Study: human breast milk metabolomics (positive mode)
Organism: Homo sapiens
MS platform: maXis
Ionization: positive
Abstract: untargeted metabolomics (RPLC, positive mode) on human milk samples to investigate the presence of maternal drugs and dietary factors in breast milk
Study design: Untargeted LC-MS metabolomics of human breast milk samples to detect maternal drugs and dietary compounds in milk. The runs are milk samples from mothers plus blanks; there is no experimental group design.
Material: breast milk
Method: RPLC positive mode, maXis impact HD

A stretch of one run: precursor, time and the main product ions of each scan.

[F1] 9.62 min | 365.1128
strong (>30%): 365.112
medium (5-30%): 109.106 113.093 133.091 146.114 151.096 158.971 163.159 169.181 179.146 184.070 184.896 209.089 221.120 225.206 236.243 245.061 264.269 272.216 307.307 313.816 363.247

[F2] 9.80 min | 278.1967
strong (>30%): 149.027
medium (5-30%): 59.056 79.054 91.057 105.069 117.073 119.088 129.076 142.084 150.026 172.100 177.165 179.088 191.090 192.092 194.102 201.052 202.132 205.101 218.117 219.064 233.139

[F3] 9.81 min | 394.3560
strong (>30%): 394.356
medium (5-30%): 134.099
weak (<5%): 106.066 135.103 210.132 251.182 282.227 322.259 323.265 324.272 356.267

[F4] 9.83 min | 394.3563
strong (>30%): 134.100 394.356
medium (5-30%): 158.965 303.237 322.258
weak (<5%): 111.115 116.963 136.048 148.966 167.004 184.778 184.984 189.014 213.040 276.163 282.230 299.151 304.173 323.264 324.266 355.254 363.263

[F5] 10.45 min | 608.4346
strong (>30%): 608.433
medium (5-30%): 81.073 99.084 152.152 315.202
weak (<5%): 115.076 117.096 137.061 143.074 145.054 235.247 257.250 273.152 310.322 311.325 325.327 331.313 335.070 341.331 344.246 487.283 571.232

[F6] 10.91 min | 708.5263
strong (>30%): 495.277 551.340 552.343 607.404 608.408 663.468 664.471
medium (5-30%): 383.149 439.210 440.219 496.280 553.347 609.406 665.476
weak (<5%): 363.185 374.907 438.413 497.278 498.283 558.376 598.074 606.318

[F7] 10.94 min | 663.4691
strong (>30%): 439.212 495.276 496.278 551.339 607.403
medium (5-30%): 121.074 163.114 191.975 291.239 327.088 383.156 439.256 440.222 453.288 473.493 497.283 552.341 553.340 608.405 661.448 661.487 663.467

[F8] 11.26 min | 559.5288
strong (>30%): 559.528
medium (5-30%): 137.133 158.969 174.148 186.123 212.237 247.138 263.171 265.026 269.148 295.173 313.943 355.238 356.156 361.741 369.186 393.266 421.154 492.231 555.786 556.432 557.470

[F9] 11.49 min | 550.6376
strong (>30%): 550.639
medium (5-30%): 89.059 107.047 115.969 134.095 172.105 185.015 193.103 195.139 197.073 233.084 242.943 299.353 339.078 361.242 365.885 370.168 452.289 503.443 504.045 524.861 530.876

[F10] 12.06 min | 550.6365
strong (>30%): 550.637
medium (5-30%): 85.891 156.137 169.051 178.025 190.117 255.243 256.235 261.721 269.878 298.367 299.151 299.359 315.190 319.887 327.213 363.201 377.224 451.328 458.442 514.339 547.380

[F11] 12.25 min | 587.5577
strong (>30%): 587.556
medium (5-30%): 179.068 227.208 235.096 289.087 299.174 341.166 365.708 406.332 409.194 450.749 469.716 525.187 545.418 553.404 573.319 585.557
weak (<5%): 186.114 197.086 240.096 435.107 463.229

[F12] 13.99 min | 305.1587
strong (>30%): 305.158
medium (5-30%): 91.053 107.048 119.083 133.098 134.999 137.072 163.144 166.126 172.097 196.211 212.238 213.117 247.118 248.163 260.167 261.146 278.157 288.209 301.103 303.141 303.184
